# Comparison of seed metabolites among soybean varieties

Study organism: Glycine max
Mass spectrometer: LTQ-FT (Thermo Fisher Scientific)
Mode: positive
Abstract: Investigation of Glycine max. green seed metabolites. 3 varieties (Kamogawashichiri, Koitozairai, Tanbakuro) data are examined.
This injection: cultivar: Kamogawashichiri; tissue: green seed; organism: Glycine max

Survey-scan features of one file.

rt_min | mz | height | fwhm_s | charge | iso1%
54.21 | 1141.709 | 8.3e2 | 78 | - | -
54.25 | 897.628 | 4.5e3 | 81 | 1 | 55
54.25 | 1125.712 | 2.2e3 | 86 | - | -
54.35 | 1103.716 | 1.8e3 | 22 | 1 | 39
54.35 | 820.556 | 1.2e3 | 28 | - | -
54.39 | 1124.512 | 2.1e3 | 267 | - | -
54.39 | 873.531 | 9.7e2 | 41 | - | -
54.44 | 593.276 | 2.7e3 | 17 | - | -
54.44 | 1125.564 | 9.9e2 | 17 | - | -
54.48 | 1120.757 | 9.4e2 | 22 | - | -
54.48 | 561.842 | 8.9e2 | 27 | - | -
54.48 | 716.524 | 8.7e2 | 103 | - | -
54.48 | 715.487 | 7.8e2 | 33 | - | -
54.53 | 583.415 | 2.6e3 | 25 | 1 | 53
54.53 | 1125.763 | 7.8e2 | 35 | - | -
54.53 | 1118.550 | 7.7e2 | 47 | - | -
54.57 | 378.029 | 1.6e3 | 158 | - | -
54.62 | 377.041 | 1.8e3 | 44 | - | -
54.62 | 1132.649 | 1.3e3 | 37 | - | -
54.62 | 436.283 | 7.8e2 | 65 | - | -
54.67 | 714.518 | 2.2e3 | 33 | 1 | 45
54.67 | 435.775 | 1.2e3 | 97 | - | -
54.72 | 885.553 | 4.0e3 | 208 | 1 | 60
54.72 | 715.541 | 1.2e3 | 22 | - | -
54.76 | 378.038 | 2.5e3 | 17 | 1 | 26
54.76 | 378.016 | 1.9e3 | 76 | - | -
54.76 | 714.502 | 1.1e3 | 36 | - | -
54.76 | 715.574 | 1.1e3 | 47 | - | -
54.76 | 1489.081 | 1.1e3 | 22 | - | -
54.76 | 1103.757 | 8.3e2 | 11 | - | -
54.81 | 1133.711 | 2.4e3 | 63 | 1 | 51
54.81 | 714.484 | 1.2e3 | 33 | - | -
54.81 | 610.258 | 9.3e2 | 22 | - | -
54.81 | 117.589 | 8.1e2 | 25 | - | -
54.81 | 715.590 | 7.7e2 | 25 | - | -
54.85 | 1135.750 | 1.7e3 | 72 | - | -
54.85 | 1146.754 | 1.6e3 | 33 | - | -
54.85 | 613.496 | 1.3e3 | 39 | - | -
54.85 | 436.277 | 1.2e3 | 49 | - | -
54.90 | 1084.694 | 9.6e2 | 28 | - | -
54.90 | 613.469 | 9.3e2 | 36 | - | -
54.94 | 792.563 | 6.4e3 | 42 | 1 | 70
54.94 | 775.536 | 4.5e3 | 27 | 1 | 48
54.94 | 806.578 | 2.7e3 | 33 | 1 | 52
54.94 | 1133.793 | 2.1e3 | 41 | 1 | 48
54.94 | 1132.833 | 1.8e3 | 50 | 1 | 99
54.94 | 1133.658 | 1.6e3 | 50 | - | -
54.94 | 872.502 | 9.5e2 | 113 | - | -
54.99 | 1124.784 | 1.4e3 | 14 | - | -
54.99 | 792.590 | 1.1e3 | 28 | 1 | 66
54.99 | 1119.821 | 9.6e2 | 58 | - | -
54.99 | 792.522 | 9.3e2 | 33 | 1 | 73
55.04 | 376.019 | 1.8e3 | 33 | - | -
55.04 | 714.573 | 1.5e3 | 44 | - | -
55.08 | 1132.790 | 2.4e3 | 168 | - | -
55.08 | 1133.617 | 9.4e2 | 69 | - | -
55.08 | 1118.650 | 8.9e2 | 124 | - | -
55.08 | 1125.516 | 8.6e2 | 42 | - | -
55.08 | 871.676 | 8.3e2 | 22 | - | -
55.13 | 382.029 | 1.3e3 | 36 | - | -
55.13 | 376.048 | 1.1e3 | 111 | - | -
55.13 | 1123.434 | 1.1e3 | 93 | 1 | 73
55.17 | 583.415 | 3.6e3 | 25 | 1 | 57
55.17 | 379.039 | 3.5e3 | 45 | - | -
55.22 | 1124.761 | 2.5e3 | 113 | - | -
55.27 | 1123.737 | 3.4e3 | 272 | - | -
55.27 | 1123.587 | 2.9e3 | 112 | 1 | 69
55.27 | 1119.783 | 1.2e3 | 64 | - | -
55.27 | 1140.570 | 1.1e3 | 65 | - | -
55.27 | 1119.815 | 1.0e3 | 54 | - | -
55.27 | 609.267 | 9.9e2 | 126 | - | -
55.27 | 1103.755 | 9.0e2 | 31 | - | -
55.27 | 235.190 | 7.7e2 | 19 | - | -
55.31 | 1123.509 | 3.1e3 | 267 | - | -
55.31 | 1101.639 | 1.7e3 | 79 | - | -
55.41 | 376.019 | 1.7e3 | 17 | - | -
55.41 | 380.038 | 1.5e3 | 126 | - | -
55.41 | 1101.833 | 8.1e2 | 17 | - | -
55.45 | 724.492 | 2.4e3 | 88 | - | -
55.50 | 1125.627 | 9.6e2 | 28 | - | -
55.55 | 702.507 | 1.3e3 | 17 | - | -
55.55 | 1141.707 | 1.0e3 | 31 | - | -
55.55 | 391.284 | 9.8e2 | 68 | - | -
55.60 | 739.511 | 1.2e3 | 37 | - | -
55.60 | 570.308 | 7.8e2 | 23 | - | -
55.64 | 872.554 | 1.9e3 | 57 | 1 | 40
55.64 | 811.919 | 1.3e3 | 63 | - | -
55.69 | 379.038 | 2.7e3 | 31 | - | -
55.74 | 1125.712 | 2.1e3 | 70 | - | -
55.74 | 378.046 | 1.1e3 | 54 | - | -
55.74 | 304.640 | 7.8e2 | 40 | - | -
55.79 | 1119.694 | 2.0e3 | 60 | - | -
55.83 | 1124.557 | 2.1e3 | 253 | 1 | 43
55.83 | 376.019 | 1.8e3 | 26 | - | -
55.83 | 376.032 | 1.8e3 | 146 | - | -
55.83 | 716.523 | 1.0e3 | 62 | - | -
55.83 | 610.309 | 8.0e2 | 40 | - | -
55.83 | 561.790 | 7.8e2 | 74 | - | -
55.88 | 1123.757 | 3.6e3 | 99 | - | -
55.93 | 707.464 | 2.1e3 | 76 | - | -
